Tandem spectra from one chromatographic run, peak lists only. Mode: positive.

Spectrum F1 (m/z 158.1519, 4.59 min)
85.0744;8
101.0304;7
102.0900;7
116.9823;10
125.0014;20
126.0483;8
130.0072;5
131.9631;9
133.9809;25
137.8176;7
142.9874;13
158.1530;100

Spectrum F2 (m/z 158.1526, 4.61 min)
102.0868;15
106.9923;17
116.9751;8
124.9720;6
125.0025;20
133.9819;16
134.1367;8
142.9848;7
143.9858;8
152.9554;9
153.9479;7
158.1516;100

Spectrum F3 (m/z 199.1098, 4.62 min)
128.0594;10
129.0696;9
138.9518;4
143.0866;3
145.0631;6
153.0711;5
156.9622;5
157.0652;20
158.0031;8
170.0709;6
171.0762;6
174.9712;47
175.9887;4
176.0089;4
176.0913;4
176.9774;8
182.0767;3
183.0805;5
184.0876;7
192.9818;9
197.0930;5
199.1092;100

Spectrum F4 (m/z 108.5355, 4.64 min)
86.0056;15
87.0071;26
96.0083;100
97.9528;13

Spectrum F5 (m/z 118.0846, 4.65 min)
96.9981;10
99.9468;7
118.0836;100

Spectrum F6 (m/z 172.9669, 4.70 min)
88.0080;11
102.9675;7
126.9968;11
130.0067;12
131.9966;11
142.0361;12
142.9847;11
147.0323;11
149.0049;8
149.9486;8
150.0130;100
157.9733;10
160.9844;13
167.9753;20
168.0225;13
170.0420;6

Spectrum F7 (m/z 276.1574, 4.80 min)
99.9879;22
121.0614;15
144.0835;10
147.0439;10
185.9158;10
189.0761;16
205.0491;11
206.9796;11
229.9897;10
230.9227;9
231.1470;13
231.9270;12
234.9496;100
236.9639;9
245.1363;15
248.0050;20
248.9616;10
252.9613;14
253.0129;22
253.9590;13
257.9628;36
274.2776;11

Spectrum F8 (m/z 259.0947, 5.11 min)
121.0643;5
161.0565;5
168.9259;5
171.0820;6
172.9781;5
184.0478;5
188.0219;5
189.0501;6
198.9189;7
200.9250;5
205.0494;26
216.2352;4
229.0169;6
229.0508;17
231.1094;5
234.9415;12
235.9559;8
236.9471;6
252.9509;19
254.9546;7
255.1826;8
259.0929;100

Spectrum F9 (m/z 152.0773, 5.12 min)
88.9810;9
106.9928;16
110.0353;15
114.0354;18
121.0285;23
126.0512;19
127.9885;20
128.0155;15
128.9740;18
129.0580;16
130.0083;13
133.0576;15
140.0500;9
141.0535;16
141.0728;61
142.0338;15
142.0841;13
146.0344;12
149.0101;23
150.0775;36
152.0740;100

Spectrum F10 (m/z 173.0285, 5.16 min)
122.0134;14
131.0118;12
131.9302;9
132.0012;21
133.0060;12
133.9819;11
148.0053;9
149.0236;9
149.9392;9
150.0120;100
150.0747;14
152.9534;6
152.9883;12
156.9651;6
161.0899;9
163.0087;11

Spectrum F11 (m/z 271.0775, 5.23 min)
154.0221;14
167.0142;11
175.0389;9
188.0119;9
194.0047;11
203.0274;12
209.0288;20
215.0694;10
225.0385;13
232.9214;11
233.0370;100
238.9177;14
240.1221;9
242.0446;51
244.0258;11
248.0611;34
249.9215;12
251.0406;17
251.9255;11
252.0540;37
258.0472;18
259.0510;12

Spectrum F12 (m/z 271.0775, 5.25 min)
126.9811;19
182.0219;22
187.0123;16
190.0325;16
197.0255;24
203.0274;16
211.0215;17
212.0424;21
215.0218;36
218.1340;26
233.0407;67
240.7641;21
241.0569;30
242.0427;67
249.2296;17
251.0400;30
252.0582;100
257.0650;31
260.0745;24
261.9407;21
269.0767;18
271.0743;17

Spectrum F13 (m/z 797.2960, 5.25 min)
395.0676;3
395.1665;100
396.1704;17
397.1677;4
425.1199;24
426.1247;4

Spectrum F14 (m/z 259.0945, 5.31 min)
125.0937;4
141.9991;5
152.0350;4
190.0239;4
200.9465;6
205.0477;30
216.0777;5
219.9408;7
224.0385;5
226.0645;5
229.0477;12
230.0507;6
234.9496;18
235.0820;4
236.9290;5
243.0608;5
243.1074;5
246.0538;5
252.9493;14
253.9447;8
254.9581;8
259.0924;100

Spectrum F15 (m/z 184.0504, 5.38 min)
84.0415;9
97.9688;30
113.9612;9
131.9729;9
133.9807;15
134.9756;12
142.9856;14
150.0303;11
158.9728;10
159.9668;27
161.0383;20
163.0277;12
165.0705;14
168.0532;17
170.0413;81
171.0516;9
174.9522;11
179.0450;100
179.9653;10
181.0199;10
182.0494;46
184.0502;11

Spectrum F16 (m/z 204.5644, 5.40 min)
109.1001;10
114.9720;41
116.9693;10
139.9860;9
146.9580;14
149.1308;12
170.9532;10
174.9793;9
175.0361;11
178.0570;14
178.9731;8
183.0392;11
183.0831;8
184.9509;4
186.0520;9
189.0334;12
191.0542;18
192.0361;100
193.0545;26
202.0155;14

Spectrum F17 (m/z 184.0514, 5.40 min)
113.9654;8
118.9237;6
128.0618;7
131.9684;4
132.0108;5
133.9754;7
142.9864;7
143.0155;9
143.9742;5
148.0221;5
153.0718;6
159.9678;7
161.0335;11
161.0939;7
170.0416;100
170.1326;9
172.0392;8
173.0428;6
173.1826;9
174.9793;5
179.0461;87
182.0511;25

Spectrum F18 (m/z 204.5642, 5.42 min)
107.0859;21
114.9738;62
116.9632;24
128.9515;82
138.0427;14
147.0523;19
150.0168;23
161.1051;20
170.0375;33
178.0455;25
179.0420;30
181.0399;14
181.1051;37
185.0579;19
186.0602;21
191.0256;18
192.0099;29
192.0355;100
196.0495;20
203.0631;25

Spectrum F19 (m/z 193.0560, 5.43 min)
83.0875;12
114.9697;12
131.0517;10
135.0982;14
142.0260;17
145.9649;10
146.9594;12
147.0313;14
151.1504;13
152.0342;11
153.0183;23
160.9895;12
161.0346;43
169.0529;14
170.0411;100
178.0200;18
179.0434;69
182.0544;15
183.0785;14
184.0810;15
191.0536;23
193.0589;48

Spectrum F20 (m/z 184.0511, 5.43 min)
97.9669;8
119.9538;6
134.0200;15
142.0412;7
142.0831;8
142.9839;10
143.0257;19
145.9823;8
147.0339;6
152.0027;6
152.0310;16
156.9608;6
159.9659;22
161.0348;52
163.0310;6
170.0093;6
170.0405;100
171.0396;7
179.0472;32
181.9748;6
182.0489;29
184.0497;23

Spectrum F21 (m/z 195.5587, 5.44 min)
95.0924;4
123.1175;4
128.0597;8
142.0430;5
143.0259;6
152.0302;8
155.0864;4
161.0341;75
168.1377;4
170.0398;100
173.0426;8
175.0448;6
179.0469;80
179.8436;4
180.0508;4
182.0494;12
184.0548;22
185.0559;4
186.8950;4
191.0545;12
193.0557;70
194.0523;4

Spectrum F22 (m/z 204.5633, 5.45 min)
128.0643;17
132.0154;12
143.9879;18
160.0155;36
170.0405;49
170.8156;11
170.9585;13
171.0312;14
171.9592;12
172.0190;21
172.0986;11
175.0435;14
178.9048;12
179.0454;31
183.0341;15
190.0361;16
190.0693;17
192.0119;26
192.0367;100
193.0497;26
201.1116;12
202.0546;17

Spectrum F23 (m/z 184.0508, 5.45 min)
97.9703;3
113.9603;5
127.0526;5
131.9761;4
143.0226;4
152.0286;23
152.0634;5
155.0838;7
159.8461;3
160.0770;4
161.0345;100
162.0074;6
170.0404;95
171.0344;3
172.0216;4
173.0422;6
174.9731;4
179.0475;57
180.0505;4
181.0088;4
182.0486;6

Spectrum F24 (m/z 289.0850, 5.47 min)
155.0842;4
175.0375;6
187.0377;3
211.0718;8
213.0530;4
229.0854;19
230.0867;3
248.0600;4
251.0676;14
257.0660;24
266.0690;76
267.0731;4
269.0707;4
275.0739;100
276.0742;4
278.0780;3
285.0401;8
287.0908;3

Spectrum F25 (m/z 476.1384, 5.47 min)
175.0380;4
229.0845;22
230.0867;4
251.0666;100
252.0696;8
257.0637;11
266.0695;23
269.0768;33
275.0722;9
285.0408;4
303.0543;8
362.1010;4
371.1042;24
372.1024;3
380.1075;9
476.1389;6

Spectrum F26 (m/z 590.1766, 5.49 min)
175.0377;8
187.0366;4
211.0733;6
229.0838;21
248.0591;5
257.0630;21
266.0688;54
267.0720;5
275.0739;27
285.0427;8
303.0515;21
362.0991;23
365.1096;5
371.1034;81
372.1051;7
380.1085;22
476.1366;100
477.1397;19
485.1447;4
496.6534;5
497.1511;4
513.1180;4

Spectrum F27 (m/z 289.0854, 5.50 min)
155.0836;6
166.0716;4
170.0388;4
175.0351;5
187.0323;4
211.0755;4
213.0545;5
229.0864;32
248.0561;6
251.0636;8
257.0634;34
266.0685;76
267.0710;7
269.0746;3
275.0731;100
276.0762;5
278.0782;3
285.0442;6
287.0846;10

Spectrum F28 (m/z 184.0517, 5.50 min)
97.9662;7
106.0232;5
113.9608;5
122.9061;5
124.0337;6
128.0600;7
147.0214;5
147.0428;5
152.0311;40
152.1540;5
156.0480;6
159.9631;12
161.0362;44
161.1690;5
165.1187;5
169.0282;10
170.0405;100
170.2009;6
170.2183;5
172.0354;5
179.0445;38
182.0500;26

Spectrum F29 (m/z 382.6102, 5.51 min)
159.0426;11
175.0394;8
211.0750;6
229.0834;24
230.0886;8
248.0530;7
248.2881;8
257.0627;15
257.8635;7
266.0703;53
275.0752;46
278.0852;8
285.0476;10
303.0514;24
321.0574;9
350.1724;6
362.1029;10
362.2822;6
371.1047;100
371.3821;7
372.1108;19
380.1069;49

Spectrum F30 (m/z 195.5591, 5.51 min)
128.0611;9
132.0316;4
133.0358;9
143.0278;9
150.0864;5
152.0312;28
155.0796;6
161.0328;58
170.0400;100
170.1555;5
170.2176;9
171.0421;5
171.0792;7
173.0451;13
174.9673;7
179.0438;44
180.0489;5
182.0507;25
184.0474;5
187.8980;5
191.0568;6
193.0570;43

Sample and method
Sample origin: Citrus sinensis
Acquired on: maXis 4G
Preparation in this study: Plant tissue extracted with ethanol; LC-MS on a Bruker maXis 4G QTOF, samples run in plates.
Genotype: rootstock: Cleopatra Mandarin
Hlb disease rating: 3.5
Material: Leaf
Strain: Temple
Data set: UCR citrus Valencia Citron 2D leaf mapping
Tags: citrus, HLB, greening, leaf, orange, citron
